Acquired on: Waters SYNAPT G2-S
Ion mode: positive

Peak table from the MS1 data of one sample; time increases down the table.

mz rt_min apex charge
151.076 5.21 6.7e3 -
331.209 5.29 3.9e4 1
501.100 5.29 1.9e4 -
286.202 5.34 2.0e6 -
303.087 5.34 6.9e4 -
227.128 5.34 5.8e4 1
308.184 5.34 1.3e4 -
249.110 5.34 1.1e4 -
621.272 5.40 5.3e4 1
616.317 5.40 2.7e4 -
396.186 5.48 4.2e4 -
769.382 5.48 3.1e4 -
371.197 5.48 1.1e4 -
407.167 5.48 7.4e3 -
463.157 5.62 1.2e5 -
151.076 5.62 5.0e4 -
247.133 5.62 2.0e4 -
265.143 5.62 1.5e4 -
493.243 5.62 7.9e3 2
815.387 5.68 1.1e4 1
667.277 5.68 7.6e3 1
493.242 5.68 6.8e3 2
286.201 5.76 9.3e4 1
589.311 5.76 1.0e4 2
371.167 5.76 1.0e4 -
515.256 5.82 1.1e4 2
611.324 5.82 9.3e3 2
301.162 5.82 7.8e3 1
267.122 5.88 3.2e4 -
399.162 5.88 1.8e4 -
359.169 5.88 1.2e4 -
207.101 5.88 9.1e3 -
441.201 5.88 7.0e3 2
330.228 5.96 9.6e4 -
711.303 5.96 1.5e4 1
423.164 5.96 9.1e3 -
463.215 5.96 9.0e3 -
199.148 5.96 8.4e3 -
706.347 5.96 7.7e3 -
159.117 5.96 7.2e3 -
298.202 5.96 7.2e3 -
269.136 5.96 6.6e3 -
709.324 6.02 7.9e4 -
180.102 6.02 3.4e4 1
247.133 6.02 1.4e4 -
263.128 6.02 1.2e4 -
229.122 6.02 1.1e4 -
372.238 6.02 9.6e3 -
369.152 6.02 8.1e3 -
485.229 6.02 7.0e3 -
253.143 6.11 3.6e4 -
755.330 6.11 2.4e4 -
249.112 6.11 2.1e4 -
750.375 6.11 1.0e4 -
123.117 6.11 8.1e3 -
310.201 6.17 1.9e6 1
315.178 6.17 7.5e4 1
331.228 6.17 7.2e4 1
565.260 6.17 6.2e4 1
251.128 6.17 4.6e4 1
799.356 6.17 3.3e4 1
313.218 6.17 3.1e4 -
288.159 6.17 2.4e4 -
271.206 6.17 2.0e4 -
383.167 6.17 1.3e4 1
489.247 6.17 1.2e4 -
455.188 6.17 7.7e3 -
291.119 6.17 7.5e3 -
121.102 6.17 7.5e3 -
115.055 6.17 6.9e3 -
457.204 6.25 4.0e4 -
455.224 6.25 1.6e4 -
347.221 6.31 9.8e4 -
411.162 6.31 2.2e4 -
313.162 6.31 1.4e4 -
398.253 6.31 1.2e4 -
293.172 6.31 9.1e3 1
490.264 6.31 8.4e3 -
235.132 6.31 7.8e3 -
269.190 6.31 7.6e3 -
437.179 6.31 7.6e3 -
293.187 6.31 6.8e3 -
333.242 6.31 6.6e3 -
365.120 6.37 7.7e4 -
300.217 6.37 5.1e4 1
412.284 6.37 1.5e4 -
274.144 6.37 1.2e4 -
477.173 6.37 1.1e4 -
165.091 6.37 1.0e4 -
289.219 6.37 1.0e4 -
373.274 6.37 8.5e3 -
233.116 6.37 8.1e3 -
189.090 6.37 8.0e3 -
253.195 6.37 7.9e3 -
149.096 6.37 7.9e3 -
305.186 6.46 2.7e4 1
267.122 6.46 1.5e4 -
199.021 6.46 1.2e4 -
353.157 6.46 7.6e3 -
302.233 6.52 2.7e5 -
287.200 6.52 7.0e4 -
356.243 6.52 5.5e4 1
367.136 6.52 4.5e4 1
427.193 6.52 2.8e4 -
430.294 6.52 2.4e4 -
344.243 6.52 2.1e4 1
387.236 6.52 2.0e4 -
413.178 6.52 1.8e4 -
367.172 6.52 1.7e4 -
549.265 6.52 1.4e4 -
277.141 6.52 1.1e4 1
299.110 6.52 1.1e4 -
397.183 6.52 1.0e4 -
281.136 6.52 6.6e3 -
827.350 6.60 1.7e4 -
448.305 6.60 1.2e4 -
177.091 6.60 7.1e3 -
213.146 6.66 7.4e4 1
311.146 6.66 5.1e4 -
359.204 6.66 4.6e4 -
451.194 6.66 2.5e4 -
467.188 6.66 1.1e4 -
359.170 6.66 1.1e4 -
291.157 6.66 8.2e3 -
341.158 6.66 6.8e3 -
314.233 6.74 6.2e5 1
338.233 6.74 3.1e4 -
441.210 6.74 3.1e4 -
255.159 6.74 2.1e4 -
401.216 6.74 1.6e4 -
204.087 6.74 1.4e4 -
453.209 6.74 1.1e4 -
595.348 6.74 1.0e4 1
138.055 6.74 9.6e3 -
151.076 6.74 7.2e3 -
191.107 6.74 7.2e3 -
427.230 6.80 2.2e4 -
355.173 6.80 1.6e4 -
411.199 6.80 1.6e4 -
163.076 6.80 1.3e4 1
105.034 6.80 9.2e3 -
261.146 6.80 8.5e3 1
261.110 6.87 3.4e5 1
373.220 6.87 2.0e5 -
447.293 6.87 1.0e5 -
357.279 6.87 7.6e4 1
591.314 6.87 3.8e4 -
237.148 6.87 2.5e4 -
381.189 6.87 7.1e3 -
455.225 6.95 7.7e4 -
415.233 6.95 4.1e4 -
227.127 6.95 1.0e4 -
397.222 6.95 9.2e3 -
329.158 6.95 8.3e3 -
337.163 6.95 7.5e3 -
245.139 6.95 7.3e3 -
209.118 7.01 8.6e4 -
371.204 7.01 4.9e4 -
255.211 7.01 4.2e4 -
328.249 7.01 4.1e4 -
454.293 7.01 3.8e4 -
295.152 7.01 2.4e4 -
425.215 7.01 1.8e4 -
192.139 7.01 1.3e4 -
259.094 7.01 1.3e4 -
251.127 7.01 1.2e4 -
443.224 7.01 9.8e3 -
369.152 7.01 7.9e3 -
340.249 7.01 7.8e3 -
311.183 7.09 2.8e4 -
325.163 7.09 2.0e4 -
331.190 7.09 1.8e4 -
289.178 7.09 1.5e4 -
313.180 7.09 9.2e3 -
249.185 7.09 7.5e3 -
141.070 7.09 6.8e3 -
414.300 7.15 2.0e5 -
158.155 7.15 2.1e4 -
343.173 7.15 1.9e4 -
395.204 7.15 1.4e4 -
495.220 7.15 1.0e4 1
411.235 7.15 9.2e3 -
339.268 7.15 8.5e3 -
175.149 7.15 7.6e3 -
339.178 7.23 5.7e5 -
355.263 7.23 9.3e4 -
439.229 7.23 3.8e4 -
342.264 7.23 3.2e4 -
225.149 7.23 2.7e4 -
281.174 7.23 2.0e4 -
412.284 7.23 1.6e4 -
153.128 7.23 1.2e4 -
361.160 7.23 8.8e3 -
135.117 7.23 7.6e3 -
271.188 7.29 3.4e5 -
357.278 7.29 3.2e4 -
309.167 7.29 1.5e4 1
399.237 7.29 1.4e4 -
347.184 7.29 1.3e4 -
343.188 7.29 1.1e4 -
221.152 7.29 9.6e3 1
195.138 7.29 8.6e3 -
443.225 7.29 7.8e3 -
247.131 7.29 7.5e3 -
240.233 7.35 4.0e6 -
291.157 7.35 1.9e4 -
345.204 7.35 1.9e4 1
279.157 7.35 1.2e4 -
343.209 7.35 7.2e3 -
245.079 7.43 6.3e4 -
255.158 7.43 1.9e4 -
149.024 7.43 1.8e4 -
409.220 7.43 1.3e4 -
479.225 7.43 1.1e4 -
429.246 7.43 8.8e3 -
295.189 7.43 7.9e3 -
275.162 7.43 7.5e3 1
230.248 7.49 2.5e5 -
416.316 7.49 1.0e5 -
353.194 7.49 4.3e4 -
269.173 7.49 1.9e4 -
219.138 7.49 8.0e3 -
523.251 7.49 6.9e3 -
323.183 7.57 1.3e5 1
401.214 7.57 2.5e4 -
172.170 7.57 1.5e4 -
209.154 7.57 1.3e4 -
299.183 7.63 3.3e4 -
423.235 7.63 2.9e4 1
339.214 7.63 2.5e4 -
277.177 7.63 1.7e4 1
383.242 7.63 9.5e3 -
333.168 7.63 7.5e3 -
317.136 7.63 7.3e3 -
350.254 7.72 2.5e5 1
367.209 7.72 2.2e5 -
346.311 7.72 2.1e4 -
327.178 7.72 1.9e4 -
309.205 7.72 1.3e4 -
311.183 7.72 9.3e3 -
181.159 7.72 8.7e3 -
163.149 7.72 8.1e3 -
389.192 7.72 7.4e3 -
348.326 7.72 6.8e3 -
329.230 7.78 1.4e5 -
293.172 7.78 2.5e4 1
239.162 7.83 5.4e4 -
355.209 7.83 2.4e4 -
337.199 7.83 1.9e4 1
235.167 7.83 1.9e4 1
311.219 7.83 1.5e4 1
209.190 7.83 1.2e4 -
507.256 7.83 1.2e4 -
213.185 7.83 9.5e3 -
333.204 7.83 7.7e3 1
191.180 7.83 7.3e3 -
282.279 7.83 7.3e3 -
268.264 7.92 4.6e5 -
285.204 7.92 1.9e5 -
327.214 7.92 7.4e4 -
258.279 7.92 3.0e4 -
304.300 7.92 1.7e4 -
254.248 7.92 1.1e4 -
301.178 7.92 8.7e3 -
186.186 7.98 6.1e4 -
337.235 7.98 5.3e4 1
253.142 7.98 2.5e4 -
381.225 7.98 2.2e4 1
237.147 7.98 1.8e4 -
496.339 7.98 1.1e4 -
323.220 7.98 8.0e3 1
332.332 8.06 1.6e5 1
307.188 8.06 1.2e5 1
149.060 8.06 3.2e4 -
259.167 8.06 2.7e4 1
283.188 8.06 2.5e4 -
381.261 8.06 1.9e4 -
209.154 8.06 1.3e4 -
315.157 8.06 9.4e3 -
363.214 8.06 7.5e3 -
351.214 8.12 5.0e4 1
375.214 8.12 3.8e4 -
268.300 8.12 1.7e4 -
241.178 8.20 3.2e5 -
395.240 8.20 4.5e4 1
335.219 8.20 4.4e4 1
295.227 8.20 4.1e4 1
367.245 8.20 3.7e4 1
339.250 8.20 1.2e4 1
263.237 8.20 1.1e4 -
327.193 8.20 9.5e3 -
245.227 8.20 7.3e3 -
305.210 8.20 7.2e3 1
251.163 8.20 6.9e3 -
286.311 8.26 6.4e4 -
249.183 8.26 5.0e4 1
227.201 8.26 2.5e4 -
211.169 8.26 1.2e4 -
317.209 8.26 1.1e4 1
270.315 8.26 1.1e4 -
291.194 8.26 8.2e3 -
315.196 8.32 2.4e5 -
299.220 8.32 1.4e5 -
329.209 8.32 3.4e4 1
219.175 8.32 2.6e4 1
321.204 8.32 2.4e4 1
327.214 8.32 2.3e4 -
337.321 8.32 1.8e4 -
304.300 8.32 1.2e4 -
255.193 8.32 1.1e4 -
331.188 8.32 1.0e4 -
357.225 8.40 4.7e4 -
309.183 8.40 3.9e4 -
243.136 8.40 3.8e4 -
326.378 8.40 2.0e4 -
279.232 8.40 1.6e4 1
393.224 8.40 1.5e4 -
423.331 8.40 1.4e4 -
139.988 8.40 1.2e4 -
195.175 8.40 6.8e3 -
289.154 8.46 2.9e5 -
235.170 8.46 1.0e5 -
287.199 8.46 5.5e4 -
365.230 8.46 2.4e4 1
293.209 8.46 1.9e4 -
133.065 8.46 1.7e4 -
214.217 8.46 9.5e3 -
409.256 8.46 8.3e3 -
265.216 8.46 7.9e3 -
159.117 8.46 7.6e3 -
247.206 8.46 7.4e3 -
282.279 8.54 7.6e4 -
335.219 8.54 6.4e4 1
322.272 8.54 5.6e4 -
263.199 8.54 3.8e4 1
241.216 8.54 2.8e4 -
441.224 8.54 2.2e4 1
257.190 8.54 1.4e4 -
207.175 8.54 1.0e4 -
265.252 8.54 8.7e3 -
351.251 8.54 7.5e3 -
365.136 8.60 2.0e6 1
163.076 8.60 1.1e5 -
105.034 8.60 7.5e4 -
379.245 8.60 4.4e4 1
118.066 8.60 2.0e4 -
254.248 8.60 1.2e4 -
423.270 8.60 1.2e4 -
263.237 8.60 6.6e3 -
313.235 8.68 3.5e5 -
357.261 8.68 5.2e4 -
405.261 8.68 5.0e4 -
473.308 8.68 4.5e4 -
361.235 8.68 4.2e4 -
269.209 8.68 3.5e4 -
449.287 8.68 3.3e4 -
395.240 8.68 2.9e4 1
353.230 8.68 2.0e4 -
503.354 8.68 1.2e4 -
429.282 8.68 1.1e4 -
277.214 8.74 1.1e5 1
255.232 8.74 2.4e4 -
177.164 8.74 8.1e3 -
279.193 8.74 7.9e3 -
425.251 8.74 7.6e3 -
348.251 8.74 6.6e3 -
301.141 8.80 1.2e6 -
273.185 8.80 9.9e4 -
508.384 8.80 2.7e4 -
319.224 8.80 2.0e4 -
722.477 8.80 1.1e4 -
349.235 8.89 2.8e4 1
293.209 8.89 2.2e4 -
121.102 8.89 9.1e3 -
283.224 8.95 1.5e5 -
353.266 8.95 5.1e4 -
443.240 8.95 2.1e4 1
409.256 8.95 7.0e3 -
227.201 8.95 6.8e3 -
327.251 9.03 1.9e5 -
313.214 9.03 1.2e5 1
550.431 9.03 7.8e4 1
291.230 9.03 6.7e4 1
269.248 9.03 5.3e4 -
371.183 9.03 4.4e4 -
385.198 9.03 2.7e4 -
678.478 9.03 2.0e4 -
343.224 9.03 1.5e4 -
255.211 9.03 1.1e4 -
361.271 9.03 9.4e3 -
433.256 9.03 9.2e3 -
281.247 9.03 9.1e3 -
273.222 9.03 8.2e3 -
350.267 9.09 3.9e5 1
331.224 9.09 2.2e5 1
375.250 9.09 2.0e5 1
282.279 9.09 1.8e5 1
419.276 9.09 1.1e5 -
463.303 9.09 6.6e4 1
363.250 9.09 5.5e4 1
